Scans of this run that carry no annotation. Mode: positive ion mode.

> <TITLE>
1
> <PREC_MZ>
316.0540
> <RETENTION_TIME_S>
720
Product m/z Height
105.074     64
109.068     212
121.062     66
121.071     104
124.097     103
135.078     56
166.988     547
167.988     63
167.996     49
244.127     64
260.019     999
260.032     175
261.041     53
273.044     51
273.139     52
274.169     72
289.197     81
301.183     85
$$$$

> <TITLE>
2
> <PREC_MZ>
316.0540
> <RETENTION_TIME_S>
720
Product m/z Height
109.064     146
121.065     270
131.090     138
166.987     999
167.984     195
169.099     109
176.111     116
216.084     112
234.144     112
246.136     138
256.269     165
260.020     864
272.141     146
273.155     123
285.151     109
287.169     135
288.202     105
301.185     123
$$$$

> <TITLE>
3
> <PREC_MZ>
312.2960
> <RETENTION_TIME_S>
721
Product m/z Height
102.093     29
116.104     36
199.141     25
228.234     999
229.236     73
230.160     31
$$$$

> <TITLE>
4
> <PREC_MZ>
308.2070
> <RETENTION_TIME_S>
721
Product m/z Height
95.092      135
98.984      225
99.964      106
107.083     155
109.100     162
125.022     119
145.106     139
158.101     132
195.097     142
215.184     152
227.004     172
237.151     234
251.174     132
279.203     198
292.224     92
294.229     135
297.182     390
308.212     999
$$$$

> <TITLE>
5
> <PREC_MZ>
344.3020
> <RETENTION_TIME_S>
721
Product m/z Height
111.112     320
116.047     487
123.121     384
131.077     525
135.102     320
161.137     909
175.037     448
176.147     397
188.118     359
189.075     564
205.100     384
211.152     384
219.142     333
229.107     999
243.125     320
249.963     359
275.140     448
315.259     320
$$$$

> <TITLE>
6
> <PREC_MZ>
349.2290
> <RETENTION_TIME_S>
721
Product m/z Height
105.069     349
109.098     310
119.083     450
121.104     419
149.041     458
149.049     240
150.043     364
153.037     434
156.985     240
163.057     999
173.143     411
177.076     458
177.168     307
180.098     279
217.109     403
265.101     233
322.237     318
332.244     446
$$$$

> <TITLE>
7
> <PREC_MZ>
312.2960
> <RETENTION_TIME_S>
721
Product m/z Height
95.090      99
102.094     118
116.112     68
139.076     77
153.986     68
199.136     176
212.135     72
213.160     66
226.163     95
228.078     108
228.227     436
228.236     999
229.232     130
229.242     158
243.110     75
269.139     99
269.210     84
296.341     97
$$$$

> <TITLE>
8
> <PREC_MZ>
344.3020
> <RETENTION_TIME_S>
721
Product m/z Height
81.072      765
97.103      531
109.111     999
124.084     829
137.132     574
162.036     531
171.112     978
189.965     914
203.171     829
206.153     531
220.960     531
234.191     978
243.120     829
244.166     956
258.071     616
271.155     786
274.213     956
327.250     765
$$$$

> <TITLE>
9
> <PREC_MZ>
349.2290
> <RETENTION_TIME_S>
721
Product m/z Height
121.107     193
137.042     221
149.042     409
161.134     222
163.059     695
177.074     879
205.084     187
217.204     280
219.106     269
253.172     403
271.205     181
278.198     228
281.197     181
286.227     999
291.151     204
309.226     216
332.193     222
332.238     350
$$$$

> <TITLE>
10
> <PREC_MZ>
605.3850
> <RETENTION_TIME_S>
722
Product m/z Height
174.039     999
323.159     557
331.116     458
416.981     426
417.189     638
434.166     671
442.052     458
489.353     802
490.233     655
530.095     589
531.405     540
545.398     573
554.705     491
560.358     704
565.268     721
565.348     458
571.941     589
588.419     491
$$$$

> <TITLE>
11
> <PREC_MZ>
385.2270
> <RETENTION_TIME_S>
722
Product m/z Height
105.072     467
119.092     393
126.025     489
127.077     351
137.049     489
171.116     298
185.016     319
189.079     351
241.097     287
262.138     276
273.117     457
305.228     298
326.978     383
335.288     478
344.297     999
367.262     765
369.240     627
385.225     383
$$$$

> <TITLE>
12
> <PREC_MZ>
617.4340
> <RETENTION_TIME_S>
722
Product m/z Height
104.080     685
121.103     500
158.110     426
267.129     666
317.123     666
329.172     481
343.220     740
415.274     500
473.404     685
482.345     426
488.530     925
517.496     666
535.186     721
543.368     592
546.314     999
577.242     426
583.388     501
583.406     462
$$$$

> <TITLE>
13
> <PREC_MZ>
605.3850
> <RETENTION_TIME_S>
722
Product m/z Height
140.072     674
151.077     999
155.042     581
173.050     837
217.077     581
267.270     604
296.202     558
297.177     999
306.143     604
341.189     627
358.316     627
411.229     558
437.231     860
481.267     790
488.373     604
491.375     604
569.727     627
570.423     674
$$$$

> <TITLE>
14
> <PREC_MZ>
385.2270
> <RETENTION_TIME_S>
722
Product m/z Height
85.050      206
121.104     547
136.117     270
138.142     198
161.043     286
173.134     270
175.069     777
194.085     214
207.100     222
209.128     301
215.094     317
239.096     254
256.266     238
275.158     468
294.678     222
325.200     214
357.278     230
368.257     999
$$$$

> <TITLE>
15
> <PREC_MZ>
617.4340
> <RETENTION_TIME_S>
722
Product m/z Height
89.061      470
112.120     627
117.092     646
121.028     509
218.125     646
288.920     490
366.114     705
416.202     470
449.214     705
454.193     783
455.336     646
461.065     548
509.799     881
513.890     705
556.392     999
581.413     783
601.247     490
608.825     568
$$$$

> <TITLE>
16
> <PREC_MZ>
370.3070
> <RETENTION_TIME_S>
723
Product m/z Height
91.055      256
121.110     284
147.111     486
150.140     330
188.076     596
189.072     376
206.123     330
207.099     256
212.064     275
215.838     467
226.880     376
227.095     336
257.150     266
259.152     339
328.280     422
352.229     256
354.244     999
370.309     357
$$$$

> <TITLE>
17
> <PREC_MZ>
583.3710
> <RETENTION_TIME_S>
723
Product m/z Height
96.084      118
133.085     203
167.108     193
210.108     127
216.043     123
239.137     137
255.244     160
283.269     126
315.881     165
420.441     156
420.463     999
435.929     141
447.773     188
455.769     141
470.236     132
543.157     127
544.382     297
558.668     137
$$$$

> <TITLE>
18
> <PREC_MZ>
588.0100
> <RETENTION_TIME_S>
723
Product m/z Height
123.083     538
137.053     423
176.092     884
205.189     403
233.045     384
240.202     691
241.017     538
246.877     538
263.095     903
382.225     999
419.238     711
450.890     557
461.664     423
519.299     442
528.233     442
542.427     576
547.182     576
572.977     480
$$$$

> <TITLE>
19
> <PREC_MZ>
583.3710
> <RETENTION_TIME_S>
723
Product m/z Height
133.089     255
155.101     137
166.092     137
177.072     284
285.129     170
295.236     350
347.170     137
364.186     185
383.164     222
383.352     170
386.101     142
420.447     422
420.461     999
462.171     185
486.358     383
502.227     298
555.343     213
$$$$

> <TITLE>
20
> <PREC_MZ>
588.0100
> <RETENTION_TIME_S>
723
Product m/z Height
135.081     749
169.105     567
187.141     567
252.134     522
299.826     545
367.190     590
379.224     772
454.330     567
463.286     545
468.241     795
485.707     999
491.355     681
532.831     636
543.474     749
547.335     545
558.604     567
569.330     726
570.453     999
$$$$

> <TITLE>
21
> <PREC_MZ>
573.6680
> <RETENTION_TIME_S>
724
Product m/z Height
101.069     472
172.102     250
174.094     268
181.168     472
296.339     268
304.205     259
309.189     333
317.187     278
345.152     259
358.082     361
385.291     268
408.679     990
436.329     537
448.214     296
452.002     259
538.343     296
559.770     342
563.411     999
$$$$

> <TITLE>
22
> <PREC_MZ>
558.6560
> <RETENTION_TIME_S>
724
Product m/z Height
110.057     475
161.123     347
163.148     360
165.137     459
198.143     999
227.088     377
239.211     409
268.724     623
313.085     344
353.208     409
387.353     672
443.966     377
459.372     966
468.324     393
512.800     409
518.330     884
523.445     737
551.495     426
$$$$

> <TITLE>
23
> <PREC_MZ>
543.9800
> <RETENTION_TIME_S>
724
Product m/z Height
97.031      209
101.057     238
227.178     248
291.210     427
303.120     387
319.205     199
329.183     199
341.961     238
369.279     209
369.911     238
377.132     199
397.301     238
427.235     209
453.803     447
463.185     999
481.291     328
488.333     209
499.231     248
$$$$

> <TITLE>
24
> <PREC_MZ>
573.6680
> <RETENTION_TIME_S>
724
Product m/z Height
81.035      483
132.032     419
149.093     677
200.106     467
208.178     806
245.157     532
274.146     548
329.173     435
357.890     435
379.898     999
404.279     451
409.447     660
453.263     564
482.405     532
537.420     870
555.378     500
559.309     693
563.399     451
$$$$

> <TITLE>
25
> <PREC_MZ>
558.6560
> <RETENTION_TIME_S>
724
Product m/z Height
133.096     669
142.947     450
153.044     260
157.099     290
169.014     270
215.058     210
265.159     310
283.270     250
299.142     250
306.189     220
383.164     250
390.083     240
418.235     220
427.912     220
432.287     999
475.433     330
491.370     260
524.995     450
$$$$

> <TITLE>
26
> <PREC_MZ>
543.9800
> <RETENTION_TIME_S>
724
Product m/z Height
89.063      512
95.052      374
171.116     324
189.053     312
193.129     287
200.143     462
228.141     275
256.823     374
301.113     312
336.157     300
375.193     287
375.231     525
389.194     337
409.245     312
431.297     362
446.221     999
463.185     562
526.370     649
$$$$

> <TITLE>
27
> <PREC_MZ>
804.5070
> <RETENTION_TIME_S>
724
Product m/z Height
89.061      9
176.128     8
224.125     9
310.056     8
348.910     8
411.864     24
429.151     8
466.174     8
478.268     13
568.325     10
647.412     10
664.513     14
730.921     19
740.900     9
758.943     8
769.016     8
770.460     11
804.507     999
$$$$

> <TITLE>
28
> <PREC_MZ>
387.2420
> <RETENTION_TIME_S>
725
Product m/z Height
105.069     630
107.084     532
109.100     445
137.135     538
145.103     391
159.118     391
175.051     465
175.152     391
180.096     999
189.073     456
189.082     519
189.164     434
205.102     445
271.149     413
328.233     728
347.251     500
347.296     793
387.238     808
$$$$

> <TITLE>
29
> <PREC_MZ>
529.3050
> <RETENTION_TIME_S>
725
Product m/z Height
129.072     482
141.128     431
166.121     413
198.171     689
227.097     396
289.161     431
331.234     568
373.126     413
385.918     999
396.274     637
448.201     798
460.300     431
488.323     534
489.257     723
489.290     775
499.368     620
526.455     482
527.764     827
$$$$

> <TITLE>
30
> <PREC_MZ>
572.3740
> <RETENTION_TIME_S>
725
Product m/z Height
123.048     600
262.036     654
269.174     454
272.172     509
317.307     581
331.206     509
341.205     817
344.309     527
391.283     745
408.325     472
408.451     690
419.101     708
445.267     690
473.366     799
531.270     708
531.350     726
532.377     618
544.016     999
$$$$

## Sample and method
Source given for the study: cover crops
Preparation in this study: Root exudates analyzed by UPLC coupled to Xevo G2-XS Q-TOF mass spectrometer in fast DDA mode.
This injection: material: root exudate
Title: CoverCrop RootExudates LCMS/MS DDA
Repository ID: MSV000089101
